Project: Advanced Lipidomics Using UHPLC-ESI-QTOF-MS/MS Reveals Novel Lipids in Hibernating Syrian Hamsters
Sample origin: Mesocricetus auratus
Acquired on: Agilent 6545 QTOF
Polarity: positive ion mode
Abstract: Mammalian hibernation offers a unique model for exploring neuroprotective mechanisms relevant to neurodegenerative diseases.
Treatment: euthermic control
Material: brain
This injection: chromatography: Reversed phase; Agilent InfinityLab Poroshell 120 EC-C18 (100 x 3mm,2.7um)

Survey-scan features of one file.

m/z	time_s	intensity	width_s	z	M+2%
808.663	665	1.1e3	10	-	-
864.526	665	9.7e2	12	1	-
143.126	665	8.2e2	35	-	-
910.601	665	7.3e2	6	-	-
792.578	665	7.1e2	8	-	-
679.471	665	6.9e2	8	-	-
804.467	665	5.3e2	6	-	-
211.143	665	5.1e2	56	-	-
786.681	666	2.3e3	10	1	-
732.552	666	2.2e3	14	1	-
904.540	666	2.1e3	13	1	-
828.658	666	1.9e3	16	1	-
608.609	666	1.3e3	16	1	-
480.309	666	1.3e3	12	-	-
1010.483	666	1.2e3	14	1	-
563.465	666	7.2e2	7	-	-
936.617	667	2.6e3	7	1	20
461.286	667	1.7e3	48	-	-
788.497	667	9.1e2	21	-	-
858.668	667	7.2e2	14	1	-
413.266	667	6.7e2	83	-	-
241.040	667	6.5e2	57	-	-
926.507	667	5.5e2	5	-	-
701.571	667	5.4e2	14	-	-
854.506	667	5.3e2	7	-	-
1480.104	667	5.3e2	5	-	-
834.679	668	4.1e3	8	1	-
828.511	668	2.0e3	11	1	-
934.454	668	1.0e3	10	1	-
1018.620	668	6.1e2	5	-	-
809.666	668	6.1e2	5	-	-
892.653	669	1.9e3	8	1	-
862.631	669	1.1e3	11	1	-
850.591	669	9.1e2	12	-	-
371.163	669	8.3e2	58	-	-
386.381	669	6.4e2	10	-	-
844.500	669	6.3e2	7	-	-
393.296	669	6.2e2	11	-	-
616.464	669	6.1e2	11	-	-
805.580	670	3.3e3	13	1	-
824.618	670	1.5e3	10	1	-
129.108	670	6.8e2	11	-	-
344.298	670	5.7e2	27	-	-
226.136	670	5.3e2	14	-	-
502.292	671	1.1e3	11	-	-
756.580	671	1.0e3	14	-	-
466.368	671	5.5e2	49	-	-
898.598	672	9.0e2	6	-	-
285.335	672	8.7e2	60	-	-
169.133	672	7.1e2	61	-	-
876.614	673	4.5e3	8	1	20
838.533	673	4.0e3	8	1	-
610.577	673	2.1e3	9	1	-
775.633	673	1.8e3	12	-	-
879.592	673	1.1e3	7	-	-
920.534	673	1.1e3	12	-	-
852.571	673	1.0e3	7	1	-
645.497	673	7.9e2	22	-	-
922.539	673	7.0e2	5	-	-
882.671	673	5.6e2	8	-	-
770.570	674	4.0e3	9	1	-
592.565	674	2.2e3	7	1	-
792.554	674	1.3e3	9	-	-
892.609	674	1.2e3	6	1	-
828.623	674	1.0e3	8	-	-
1566.229	674	7.7e2	4	-	-
355.368	674	7.4e2	44	-	-
841.650	675	2.8e3	14	1	-
919.308	675	2.2e3	6	1	64
741.599	675	1.4e3	16	-	-
880.522	675	1.3e3	12	-	-
228.195	675	7.9e2	39	-	-
361.223	675	7.5e2	30	-	-
471.323	675	7.0e2	22	-	-
383.270	675	6.9e2	15	-	-
817.631	675	6.2e2	4	-	-
437.352	676	3.9e3	11	-	-
343.296	676	2.0e3	413	-	-
878.281	676	1.5e3	6	1	81
842.600	676	1.4e3	11	-	-
758.568	676	1.3e3	12	1	-
429.376	676	1.2e3	23	-	-
860.619	676	9.1e2	13	-	-
462.292	676	8.8e2	32	-	-
713.566	676	8.1e2	26	-	-
559.379	676	6.5e2	17	-	-
896.684	677	4.8e3	7	1	23
854.525	677	4.6e3	11	1	20
769.628	677	3.3e3	14	-	-
902.630	677	2.5e3	7	1	-
725.583	677	2.2e3	7	1	-
415.274	677	2.2e3	18	-	-
818.637	677	2.0e3	11	1	-
684.557	677	1.9e3	8	1	-
814.513	677	1.7e3	12	1	-
689.514	677	1.6e3	11	1	-
618.575	677	1.5e3	9	-	-
636.592	677	1.5e3	8	-	-
764.572	677	1.5e3	13	-	-
857.500	677	1.4e3	11	1	-
1592.245	677	1.2e3	4	-	-
637.594	677	1.0e3	7	-	-
1522.054	677	8.7e2	6	1	-
606.458	677	8.7e2	20	-	-
425.333	677	6.3e2	13	-	-
501.383	677	6.3e2	75	-	-
416.372	677	5.9e2	14	-	-
374.328	677	5.6e2	21	-	-
529.425	677	5.4e2	7	-	-
783.644	678	4.1e3	7	1	-
1456.108	678	2.9e3	6	1	37
431.392	678	1.7e3	414	-	-
960.469	678	1.5e3	12	1	-
766.515	678	1.5e3	9	1	-
1478.090	678	1.2e3	6	1	-
1500.069	678	1.1e3	5	1	-
812.518	678	1.1e3	9	-	-
952.523	678	1.1e3	11	-	-
727.544	678	1.0e3	9	-	-
936.529	678	8.3e2	11	-	-
495.478	678	6.8e2	26	-	-
358.368	678	6.5e2	15	-	-
273.185	678	6.2e2	38	-	-
1480.106	679	3.0e3	6	1	38
705.561	679	2.7e3	10	1	-
1502.087	679	1.9e3	6	1	78
870.519	679	1.3e3	11	1	-
666.637	679	1.2e3	12	-	-
830.482	679	9.5e2	9	1	-
824.698	679	8.5e2	6	-	-
411.319	679	6.7e2	30	-	-
878.525	680	3.1e3	8	1	-
711.661	680	1.7e3	5	1	-
782.571	680	1.6e3	11	1	-
1546.055	680	1.4e3	5	1	-
894.518	680	1.2e3	8	-	-
692.665	680	1.1e3	4	-	-
611.605	680	1.0e3	4	-	-
790.512	680	1.0e3	6	-	-
787.554	680	8.3e2	7	-	-
765.576	680	8.3e2	13	-	-
389.259	680	7.0e2	50	-	-
319.283	680	6.6e2	36	-	-
670.535	681	2.7e3	7	1	-
725.677	681	2.4e3	6	1	-
984.470	681	1.2e3	6	-	-
639.634	681	1.2e3	4	-	-
686.534	681	1.1e3	6	-	-
739.692	681	1.1e3	5	-	-
610.514	681	8.9e2	4	-	-
976.522	681	8.6e2	4	-	-
530.529	681	6.8e2	4	-	-
699.659	681	6.8e2	5	-	-
653.652	681	6.5e2	4	-	-
638.607	681	6.0e2	7	-	-
836.522	681	5.5e2	5	-	-
363.310	682	9.7e2	57	-	-
558.429	682	8.6e2	182	-	-
673.528	682	7.8e2	25	-	-
435.266	683	1.5e3	84	-	-
1205.039	683	1.5e3	4	1	-
599.502	683	1.3e3	6	-	-
443.345	683	1.2e3	78	-	-
802.686	683	1.2e3	6	1	-
744.631	683	1.1e3	6	-	-
400.345	683	9.5e2	41	-	-
465.331	683	7.8e2	33	-	-
106.966	683	6.8e2	6	-	-
675.567	684	3.4e3	6	1	-
388.394	684	2.8e3	423	-	-
617.513	684	1.5e3	6	-	-
313.274	684	1.4e3	5	-	-
803.597	684	9.0e2	5	-	-
655.470	685	3.3e3	7	1	-
870.669	685	1.8e3	7	-	-
596.576	685	1.7e3	9	-	-
541.451	685	1.4e3	237	-	-
823.539	685	1.0e3	4	-	-
157.140	685	7.3e2	8	-	-
883.571	685	6.3e2	4	-	-
433.284	685	6.0e2	13	-	-
104.107	686	2.3e3	16	-	-
817.694	686	2.2e3	9	1	-
391.351	686	2.2e3	418	-	-
972.530	686	1.4e3	5	-	-
1525.195	686	1.3e3	4	-	-
405.368	686	1.3e3	35	-	-
732.583	686	1.2e3	7	-	-
783.101	686	1.2e3	4	-	-
948.587	686	1.1e3	6	-	-
1023.282	686	1.0e3	5	1	-
495.480	686	8.2e2	5	-	-
298.346	686	8.0e2	28	-	-
670.625	686	7.8e2	14	-	-
371.163	686	7.6e2	10	-	-
444.379	687	4.8e3	87	-	-
452.394	687	4.3e3	425	-	-
869.560	687	4.0e3	11	-	-
785.085	687	2.7e3	5	-	-
842.541	687	2.5e3	6	1	38
609.592	687	2.3e3	7	1	-
964.584	687	1.3e3	5	-	-
930.542	687	1.2e3	6	-	-
131.163	687	8.6e2	10	-	-
584.473	688	2.5e3	417	-	-
808.650	688	2.4e3	5	-	-
928.645	688	1.1e3	4	-	-
798.092	689	2.8e3	6	-	-
594.351	689	1.5e3	5	-	-
742.612	689	1.2e3	23	-	-
1609.237	689	7.7e2	5	-	-
701.582	690	4.9e3	6	1	-
681.486	690	3.7e3	6	1	-
798.538	690	3.1e3	15	1	-
864.639	690	3.0e3	12	-	-
792.553	690	2.2e3	4	-	-
1550.208	690	1.7e3	6	1	70
643.529	690	1.6e3	6	-	-
540.303	690	1.4e3	6	-	-
998.546	690	1.4e3	8	-	-
920.688	690	1.2e3	5	-	-
625.519	690	1.2e3	4	-	-
922.699	690	1.0e3	13	-	-
1566.223	691	2.4e3	5	1	-
1634.250	691	1.0e3	4	1	-
904.575	691	9.2e2	6	-	-
880.541	691	7.3e2	4	-	-
386.381	691	6.3e2	14	-	-
766.575	692	4.9e3	6	1	17
952.612	692	4.7e3	4	1	-
574.554	692	4.2e3	6	1	-
922.553	692	1.9e3	5	-	-
974.601	692	1.8e3	8	1	-
850.592	692	1.5e3	6	-	-
888.646	692	1.5e3	4	-	-
908.589	692	1.1e3	7	-	-
178.130	692	8.4e2	25	-	-
614.548	693	4.8e3	7	1	-
868.558	693	4.7e3	7	-	-
870.560	693	2.0e3	12	1	-
1598.205	693	2.0e3	5	1	-
990.597	693	1.8e3	8	1	-
862.699	693	1.8e3	9	1	-
956.556	693	1.5e3	9	1	-
742.537	693	1.4e3	5	1	-
628.357	693	1.2e3	12	-	-
610.541	693	1.2e3	9	-	-
946.574	693	1.1e3	5	-	-
409.372	693	1.0e3	37	-	-
831.594	693	8.8e2	8	-	-
917.596	693	8.5e2	5	-	-
852.587	694	3.3e3	8	1	-
449.395	694	1.1e3	38	-	-
999.550	694	8.0e2	7	-	-
615.487	695	1.7e3	69	-	-
921.590	695	1.3e3	5	-	-
389.397	695	9.0e2	35	-	-
612.591	696	3.3e3	5	-	-
833.652	696	3.2e3	8	-	-
878.632	696	3.1e3	4	1	-
676.634	696	2.2e3	5	-	-
641.545	696	1.7e3	42	-	-
862.554	696	1.6e3	16	1	-
751.620	696	7.9e2	5	-	-
806.631	697	3.8e3	4	-	-
555.533	697	2.3e3	5	-	-
572.452	697	1.7e3	72	-	-
838.711	697	1.7e3	7	-	-
445.381	697	1.4e3	57	-	-
429.375	697	1.2e3	23	-	-
427.388	697	1.2e3	29	-	-
600.518	697	1.1e3	16	-	-
881.681	697	9.3e2	9	-	-
743.613	697	9.1e2	34	-	-
936.617	698	4.8e3	4	1	-
892.652	698	3.5e3	4	-	-
741.586	698	2.9e3	4	-	-
738.540	698	2.7e3	9	-	-
350.326	698	1.4e3	93	-	-
713.569	698	1.2e3	9	-	-
760.523	698	1.2e3	4	-	-
636.559	698	1.2e3	6	-	-
430.292	698	1.2e3	8	-	-
861.692	698	1.0e3	6	-	-
428.377	698	1.0e3	48	-	-
883.570	698	9.7e2	11	-	-
102.092	698	9.6e2	6	-	-
715.548	698	9.0e2	8	-	-
590.547	699	3.6e3	4	-	-
340.393	699	2.7e3	94	-	-
922.699	699	2.4e3	4	-	-
727.585	699	2.1e3	13	-	-
898.553	699	1.4e3	4	-	-
456.285	699	1.3e3	64	-	-
401.348	699	1.2e3	63	-	-
327.382	699	9.6e2	59	-	-
485.439	699	8.8e2	41	-	-
371.317	700	4.8e3	51	1	-
449.337	700	4.2e3	44	1	-
916.644	700	3.6e3	5	1	-
919.619	700	1.3e3	5	-	-
388.317	700	1.3e3	65	-	-
729.596	700	1.2e3	13	-	-
399.355	700	1.2e3	51	-	-
370.387	700	1.1e3	31	-	-
711.590	700	1.1e3	35	-	-
852.690	701	3.1e3	4	-	-
581.554	701	3.1e3	4	-	-
601.474	701	1.4e3	105	-	-
477.368	701	1.3e3	31	-	-
395.356	701	1.3e3	47	-	-
458.325	701	1.2e3	9	-	-
884.536	701	9.5e2	17	-	-
702.649	702	2.0e3	5	-	-
888.569	702	1.9e3	16	-	-
585.478	702	1.4e3	73	-	-
700.565	702	1.1e3	23	-	-
358.368	702	9.2e2	15	-	-
393.297	702	9.0e2	7	-	-
881.564	703	4.1e3	14	-	-
369.384	703	4.0e3	51	-	-
627.492	703	3.8e3	18	-	-
602.548	703	3.6e3	4	-	-
149.023	703	3.4e3	175	-	-
562.557	703	3.3e3	4	-	-
628.498	703	3.0e3	52	1	-
791.600	703	2.8e3	6	-	-
862.636	703	2.6e3	4	1	-
789.671	703	1.9e3	4	-	-
884.729	703	1.8e3	5	-	-
105.029	703	1.7e3	28	-	-
571.461	703	1.7e3	417	-	-
557.447	703	1.7e3	159	-	-
829.667	703	1.5e3	8	-	-
688.520	703	1.4e3	418	-	-
586.460	703	1.2e3	53	-	-
525.498	703	1.0e3	10	-	-
400.345	703	8.9e2	10	-	-
488.394	703	8.6e2	12	-	-
552.483	703	8.4e2	7	-	-
143.125	703	8.0e2	11	-	-
394.352	704	3.8e3	465	-	-
537.395	704	3.7e3	16	1	-
613.512	704	1.0e3	14	-	-
196.181	704	1.0e3	48	-	-
687.555	704	8.7e2	7	-	-
860.661	705	4.9e3	4	-	-
408.368	705	3.2e3	421	-	-
642.545	705	3.0e3	5	-	-
938.633	705	3.0e3	3	-	-
385.379	705	2.3e3	408	-	-
419.315	705	2.3e3	33	-	-
644.494	705	1.9e3	413	-	-
425.367	705	1.5e3	341	-	-
453.398	705	1.5e3	404	-	-
371.163	705	1.4e3	7	-	-
131.162	705	9.5e2	13	-	-
686.439	705	9.4e2	9	-	-
821.593	705	8.7e2	6	-	-
488.503	705	8.4e2	5	-	-
269.035	705	8.0e2	5	-	-
817.651	706	5.1e3	4	-	-
369.428	706	4.7e3	51	-	-
798.601	706	4.2e3	7	1	-
850.570	706	2.8e3	5	1	-
768.589	706	2.3e3	9	-	-
313.274	706	2.1e3	10	-	-
579.538	706	1.8e3	8	-	-
377.330	706	1.5e3	426	-	-
603.509	706	1.1e3	17	-	-
312.362	706	1.1e3	53	-	-
285.335	706	9.6e2	6	-	-
906.556	707	4.8e3	4	1	-
854.718	707	4.5e3	6	-	-
496.421	707	3.9e3	422	1	-
531.477	707	3.0e3	4	-	-
569.433	707	2.7e3	4	-	-
823.569	707	2.2e3	4	-	-
909.532	707	2.1e3	6	-	-
268.999	707	2.0e3	14	-	-
213.009	707	1.9e3	16	-	-
1098.302	707	1.6e3	6	1	-
910.548	707	1.2e3	15	-	-
234.186	707	1.2e3	34	-	-
421.361	707	1.1e3	48	-	-
230.248	707	9.8e2	16	-	-
357.147	707	9.0e2	5	-	-
570.457	708	3.9e3	419	-	-
556.442	708	3.5e3	427	-	-
360.362	708	1.7e3	419	-	-
186.995	708	1.1e3	14	-	-
833.611	709	4.9e3	3	-	-
447.347	709	2.7e3	25	1	-
508.340	709	2.5e3	4	-	-
494.566	709	2.1e3	23	-	-
794.605	709	1.9e3	9	-	-
172.115	709	1.2e3	45	-	-
165.965	709	1.0e3	18	-	-
843.667	710	4.9e3	7	1	40
728.596	710	4.4e3	7	-	-
